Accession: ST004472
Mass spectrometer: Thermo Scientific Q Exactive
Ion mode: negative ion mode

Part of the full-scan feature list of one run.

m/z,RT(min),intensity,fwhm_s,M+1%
408.987,7.41,5.1e5,27,-
355.984,7.43,1.5e6,30,-
462.989,7.43,1.2e6,29,-
250.976,7.43,1.1e6,30,-
305.977,7.43,5.9e5,29,-
461.991,7.43,5.5e5,29,-
411.983,7.43,4.8e5,29,27
303.980,7.46,1.5e6,30,-
330.481,7.46,1.5e6,30,-
199.970,7.46,9.0e5,32,-
108.920,7.48,1.0e6,30,-
357.981,7.48,8.8e5,29,-
195.976,7.50,7.6e6,32,-
70.946,7.50,6.1e6,32,-
87.972,7.50,5.3e6,30,-
89.969,7.50,3.7e6,30,-
125.946,7.50,1.7e6,29,-
248.979,7.50,1.7e6,30,-
123.949,7.50,1.7e6,30,-
74.940,7.50,9.7e5,30,-
299.985,7.50,8.5e5,30,-
91.967,7.50,6.1e5,30,-
838.005,7.50,4.6e5,29,42
140.976,7.53,9.0e6,30,-
142.973,7.53,9.0e6,30,-
193.979,7.53,5.8e6,32,-
72.943,7.53,4.8e6,30,-
197.973,7.53,3.9e6,32,-
144.970,7.53,2.9e6,30,-
329.483,7.53,2.0e6,30,-
356.983,7.53,1.7e6,30,-
328.484,7.53,1.6e6,30,-
354.986,7.53,1.5e6,30,-
106.923,7.53,9.9e5,30,-
331.480,7.53,8.8e5,29,-
327.486,7.53,8.3e5,29,-
407.989,7.53,6.7e5,29,-
460.992,7.53,6.7e5,30,-
498.990,7.53,6.1e5,26,-
358.980,7.53,6.1e5,29,-
127.943,7.53,6.0e5,30,-
382.486,7.53,6.0e5,29,-
499.656,7.53,5.7e5,26,-
436.487,7.53,4.8e5,27,-
384.483,7.53,4.6e5,27,-
409.986,7.55,9.0e5,29,-
498.324,7.55,5.6e5,26,-
489.491,7.55,4.8e5,29,-
101.024,7.60,8.8e5,9,-
103.040,7.60,4.9e5,10,-
73.029,7.65,1.1e6,107,4
92.928,7.67,1.5e6,60,-
94.925,7.67,1.0e6,63,-
132.868,7.70,1.5e6,117,-
330.918,7.70,5.1e5,20,22
218.093,7.70,5.0e5,36,10
134.894,7.72,2.6e6,90,-
279.038,7.72,1.8e6,9,8
190.037,7.72,9.2e5,29,8
136.891,7.72,8.6e5,87,-
154.062,7.72,5.9e5,27,-
173.004,7.72,5.2e5,37,-
155.911,7.72,5.1e5,9,10
219.037,7.74,1.3e7,20,0
234.048,7.74,2.6e6,16,1
136.051,7.74,1.0e6,27,-
182.930,7.74,8.8e5,14,10
134.047,7.74,8.2e5,131,9
92.034,7.74,5.5e5,30,-
187.039,7.77,4.8e5,16,-
125.899,7.79,4.4e6,84,2
114.936,7.79,3.8e6,71,-
116.934,7.79,1.7e6,73,-
183.060,7.79,1.3e6,27,-
118.041,7.79,1.1e6,29,-
218.034,7.79,1.1e6,22,-
205.049,7.79,8.0e5,54,-
90.019,7.79,6.8e5,30,-
209.949,7.82,7.7e5,17,14
243.081,7.82,6.0e5,27,-
167.836,7.84,9.2e5,25,-
126.905,7.86,2.0e6,44,-
168.066,7.86,1.5e6,20,-
169.834,7.86,9.9e5,22,-
157.123,7.86,5.4e5,328,-
142.051,7.91,1.3e6,13,8
98.061,7.91,5.3e5,12,6
208.934,7.93,9.9e5,49,-
246.056,8.03,8.8e5,48,-
205.098,8.27,1.4e6,9,11
221.034,8.27,7.8e5,7,-
171.114,8.67,2.5e6,10,9
119.947,8.67,4.8e5,202,-
89.024,8.69,3.5e6,44,4
144.103,8.71,4.6e5,14,8
103.040,8.74,7.5e6,10,5
171.113,8.93,1.4e6,11,9
203.082,9.03,2.1e7,11,12
164.137,9.03,1.3e6,6,20
116.050,9.03,6.5e5,13,-
261.041,9.03,5.8e5,11,11
164.004,9.05,2.5e6,6,10
114.936,9.07,2.6e6,6,-
116.928,9.07,8.0e5,55,-
164.071,9.10,2.2e8,17,10
147.045,9.10,9.0e6,16,9
126.905,9.10,1.8e6,45,-
246.074,9.10,1.5e6,21,13
260.059,9.10,8.9e5,14,13
351.132,9.10,7.7e5,13,22
165.069,9.10,7.4e5,17,10
329.150,9.10,7.4e5,11,14
123.902,9.12,7.6e6,187,1
114.936,9.17,2.6e6,6,-
127.897,9.17,1.1e6,114,-
222.030,9.17,5.6e5,18,-
126.905,9.19,1.6e6,24,-
125.900,9.28,5.1e6,13,-
164.005,9.36,6.6e5,9,-
281.099,9.38,6.5e6,20,9
437.213,9.38,4.3e6,9,19
254.080,9.38,3.3e6,20,8
218.001,9.38,6.0e5,7,10
218.206,9.38,5.7e5,4,11
130.135,9.52,4.8e6,13,-
116.928,9.52,6.3e5,18,-
218.207,9.52,6.1e5,11,-
212.090,9.54,2.5e6,19,9
119.017,9.54,2.5e6,62,-
293.175,9.54,1.8e6,22,18
357.109,9.54,9.6e5,15,22
88.040,9.54,5.6e5,15,-
130.087,9.57,4.6e8,14,7
218.103,9.57,8.0e7,20,10
226.075,9.57,1.7e6,15,7
131.084,9.57,1.6e6,15,9
283.163,9.57,1.5e6,13,11
261.181,9.57,1.2e6,10,11
146.082,9.57,8.9e5,20,10
359.150,9.57,5.0e5,14,-
94.980,9.59,2.2e6,66,-
212.834,9.59,9.0e5,15,-
214.833,9.59,8.9e5,17,-
221.800,9.59,7.1e5,15,-
130.134,9.61,5.6e6,13,7
218.205,9.61,6.4e5,8,-
223.798,9.61,6.0e5,15,-
255.233,9.64,5.4e5,142,-
225.795,9.64,4.6e5,14,-
114.936,9.66,1.4e6,6,-
190.037,9.68,3.5e6,50,-
288.076,9.68,1.2e6,21,-
134.047,9.78,7.0e5,16,-
125.900,9.85,3.8e6,13,-
160.061,9.89,8.1e5,13,7
157.098,9.89,4.6e5,11,9
172.957,9.94,6.4e5,42,-
121.029,9.97,2.4e6,428,9
126.905,9.99,1.8e6,38,-
179.038,10.01,1.0e6,166,7
268.122,10.06,3.7e6,17,9
250.111,10.06,1.4e6,17,-
300.167,10.06,5.2e5,12,-
130.134,10.08,5.5e6,8,7
288.076,10.08,1.7e6,20,14
169.098,10.08,1.6e6,10,9
134.864,10.08,1.2e6,22,-
127.897,10.08,9.2e5,36,-
136.863,10.08,5.8e5,21,-
132.867,10.11,2.1e6,22,-
131.084,10.11,1.5e6,15,10
283.163,10.11,1.1e6,12,14
134.866,10.11,8.0e5,20,-
359.150,10.11,6.4e5,12,13
130.087,10.13,4.6e8,15,7
226.075,10.13,3.4e6,14,7
212.090,10.13,2.3e6,18,8
261.182,10.13,1.5e6,12,14
272.099,10.13,5.0e5,20,-
219.020,10.13,4.5e5,14,-
134.047,10.15,7.7e5,12,-
130.134,10.17,5.6e6,10,7
127.897,10.17,9.2e5,106,-
147.946,10.17,7.2e5,44,-
146.908,10.17,5.7e5,61,-
114.936,10.24,1.7e6,67,-
126.905,10.24,1.5e6,10,-
134.047,10.24,6.9e5,117,-
130.040,10.29,2.5e6,6,-
148.043,10.39,2.1e7,20,5
125.900,10.41,3.6e6,69,-
130.040,10.46,5.3e5,9,-
230.046,10.46,4.7e5,38,6
134.894,10.65,5.6e5,31,-
105.989,11.06,5.1e5,144,-
146.966,11.14,3.0e6,26,-
114.936,11.16,9.5e5,10,-
180.066,11.18,2.7e7,27,10
126.905,11.18,1.1e6,28,-
262.069,11.18,7.5e5,30,12
338.056,11.21,5.1e5,22,13
217.003,11.38,1.4e7,42,7
141.017,11.38,9.4e6,111,4
201.025,11.38,3.6e6,43,7
202.026,11.38,4.7e5,42,14
174.992,11.45,1.7e6,68,3
298.160,11.47,6.1e6,7,6
196.061,11.47,3.9e6,10,9
361.156,11.47,1.5e6,7,6
174.104,11.47,6.0e5,7,6
199.969,11.49,4.4e6,8,3
116.112,11.52,3.0e6,11,7
357.109,11.52,2.4e6,10,18
124.007,11.52,6.6e5,7,-
400.111,11.54,1.3e6,14,16
212.834,11.54,4.6e5,13,-
116.071,11.56,2.4e8,13,0
117.075,11.56,1.4e7,13,2
94.980,11.56,2.1e6,30,-
212.059,11.56,6.2e5,13,-
293.176,11.59,1.7e6,21,19
198.074,11.59,1.2e6,15,9
316.116,11.59,1.1e6,8,4
116.112,11.61,2.5e6,11,6
134.894,11.61,1.4e6,28,-
116.934,11.68,8.5e5,40,-
208.934,11.68,5.1e5,26,-
172.957,11.70,5.8e5,30,-
194.905,11.73,9.2e5,27,-
83.025,11.73,8.2e5,96,4
125.900,11.75,2.8e6,26,-
235.953,11.75,6.7e5,28,-
284.144,11.94,8.8e5,14,6
73.029,11.94,4.9e5,145,-
248.071,11.99,1.8e7,36,-
117.075,12.04,4.8e5,7,-
247.068,12.06,1.4e6,35,-
302.155,12.08,9.5e5,22,6
220.947,12.08,5.7e5,17,-
184.996,12.11,2.5e6,7,-
366.150,12.11,1.7e6,24,10
245.221,12.11,5.3e5,11,-
221.052,12.13,4.9e7,28,0
220.049,12.13,4.2e6,28,-
76.039,12.13,5.2e5,8,-
222.046,12.15,1.4e6,28,-
259.076,12.15,4.9e5,32,-
148.051,12.18,1.5e6,13,-
327.100,12.18,6.2e5,28,-
154.062,12.20,5.7e6,19,-
104.034,12.20,1.1e6,19,-
92.034,12.22,6.7e7,19,0
74.023,12.22,3.4e7,19,0
118.041,12.22,3.2e7,19,0
167.065,12.22,2.9e7,19,0
371.159,12.22,2.8e7,18,1
105.038,12.22,2.1e7,19,0
90.019,12.22,4.9e6,19,-
91.031,12.22,2.8e6,19,-
100.030,12.22,2.3e6,19,-
183.069,12.22,1.7e6,21,-
131.044,12.22,1.6e6,19,-
73.020,12.22,1.4e6,19,-
87.027,12.22,1.0e6,19,-
179.056,12.22,5.5e5,18,6
103.022,12.22,4.8e5,13,-
185.076,12.25,2.6e8,19,0
245.097,12.25,9.9e7,19,2
123.048,12.25,3.0e7,19,0
184.073,12.25,2.1e7,19,-
149.055,12.25,1.8e7,19,-
244.094,12.25,7.8e6,19,-
136.051,12.25,7.6e6,19,-
370.156,12.25,4.2e6,18,-
89.043,12.25,3.7e6,19,2
117.038,12.25,2.3e6,19,-
74.999,12.25,1.8e6,19,-
122.045,12.25,1.7e6,17,-
431.180,12.25,9.3e5,15,-
89.024,12.25,7.5e5,11,-
76.039,12.25,7.3e5,7,-
135.048,12.25,5.9e5,18,-
166.062,12.27,2.6e6,19,-
565.228,12.27,1.0e6,28,-
231.081,12.27,9.2e5,19,11
223.056,12.27,6.4e5,28,-
118.082,12.27,4.8e5,14,-
153.059,12.27,4.7e5,18,-
92.063,12.29,9.6e5,6,-
379.145,12.32,1.3e7,27,1
184.996,12.32,2.2e6,6,-
92.006,12.32,8.2e5,7,-
244.976,12.32,7.2e5,7,-
74.044,12.32,5.4e5,18,-
227.086,12.32,4.6e5,47,-
378.148,12.34,3.2e6,25,-
378.142,12.36,2.0e6,27,-
377.145,12.36,4.9e5,25,-
89.024,12.39,7.7e5,148,-
222.134,12.46,6.3e5,26,9
265.083,12.48,9.0e5,9,13
125.900,12.55,1.6e6,20,-
265.083,12.89,6.9e5,22,12
115.051,12.92,6.8e5,10,5
105.989,13.09,5.4e5,104,-
83.025,13.29,8.2e5,141,-
359.124,13.29,5.0e5,10,19
259.091,13.31,1.2e6,20,9
203.028,13.31,8.1e5,22,4
200.054,13.31,7.1e5,27,-
217.003,13.34,6.0e6,73,7
304.134,13.34,1.5e6,20,5
118.051,13.36,3.2e7,23,5
146.966,13.36,1.5e6,73,-
72.009,13.36,7.6e5,34,-
131.035,13.36,7.0e5,19,4
134.047,13.36,5.8e5,149,-
147.946,13.36,4.8e5,142,4
123.902,13.38,4.7e6,92,2
292.016,13.38,1.4e6,23,4
174.992,13.38,1.3e6,82,-
127.897,13.38,7.0e5,65,-
334.063,13.38,5.2e5,20,6
164.038,13.41,2.3e6,16,6
201.025,13.41,2.0e6,73,13
286.124,13.41,1.3e6,10,4
117.019,13.41,8.6e5,11,5
73.029,13.43,4.6e5,187,-
215.837,13.48,4.9e5,87,-
103.003,13.55,1.7e6,10,3
235.953,13.55,9.1e5,71,-
172.958,13.55,7.5e5,78,-
74.024,13.57,5.7e6,16,2
145.062,13.62,5.2e5,13,6
146.046,13.64,6.5e5,10,6
219.562,13.72,1.3e6,7,18
440.132,13.72,1.1e6,7,17
115.921,13.72,9.7e5,21,13
278.000,13.72,8.9e5,41,3
104.035,13.74,1.1e7,16,3
300.193,13.79,4.6e5,17,12
236.952,13.86,2.9e6,20,3
314.930,13.86,4.9e5,18,-
194.906,13.88,2.3e7,18,-
116.928,13.88,1.1e7,28,-
195.905,13.88,3.7e6,18,8
272.883,13.88,3.2e6,16,-
117.928,13.88,1.3e6,28,8
216.853,13.88,1.3e6,4,-
192.911,13.88,1.2e6,18,-
273.883,13.88,5.8e5,16,-
134.894,13.90,6.7e6,27,-
136.891,13.90,2.1e6,26,-
96.960,13.93,1.0e8,7,0
194.927,13.93,3.2e7,7,0
259.839,13.93,8.3e6,7,-
196.885,13.93,5.0e6,8,-
174.937,13.93,4.0e6,8,-
179.882,13.93,1.3e6,7,-
260.839,13.93,1.0e6,7,12
97.959,13.93,8.3e5,7,-
261.835,13.93,6.0e5,7,-
115.040,13.93,5.2e5,155,-
195.926,13.93,4.7e5,7,-
75.008,13.95,2.4e6,113,3
216.909,13.95,1.3e6,10,-
226.830,13.95,6.2e5,11,-
197.885,13.95,5.7e5,8,16
96.929,13.97,1.2e6,8,5
135.894,13.97,7.4e5,27,-
114.934,13.97,5.7e5,28,-
272.883,14.00,1.6e6,6,-
99.926,14.00,8.6e5,28,-
194.906,14.02,1.6e7,7,-
195.905,14.02,2.7e6,7,9
236.952,14.02,2.6e6,6,-
115.920,14.02,1.1e6,6,-
192.911,14.02,7.8e5,7,-
196.902,14.02,5.0e5,6,-
98.972,14.09,7.0e5,27,-
284.098,14.09,5.0e5,6,10
179.056,14.12,3.5e6,8,7
239.077,14.12,2.9e6,8,8
158.970,14.12,8.3e5,6,-
116.934,14.16,1.4e6,88,-
156.990,14.19,1.2e8,16,5
254.967,14.19,3.4e6,11,6
294.903,14.19,1.8e6,11,4
352.944,14.19,1.6e6,10,8
125.900,14.19,1.2e6,43,-
310.934,14.19,1.0e6,11,7
252.892,14.19,5.5e5,14,-
202.012,14.19,5.1e5,17,7
158.939,14.21,1.3e6,13,2
158.970,14.21,1.2e6,13,-
114.980,14.21,8.0e5,19,-
392.880,14.21,5.2e5,11,7
137.996,14.21,4.9e5,17,-
142.975,14.24,4.9e5,17,-
353.149,14.26,9.6e5,13,-
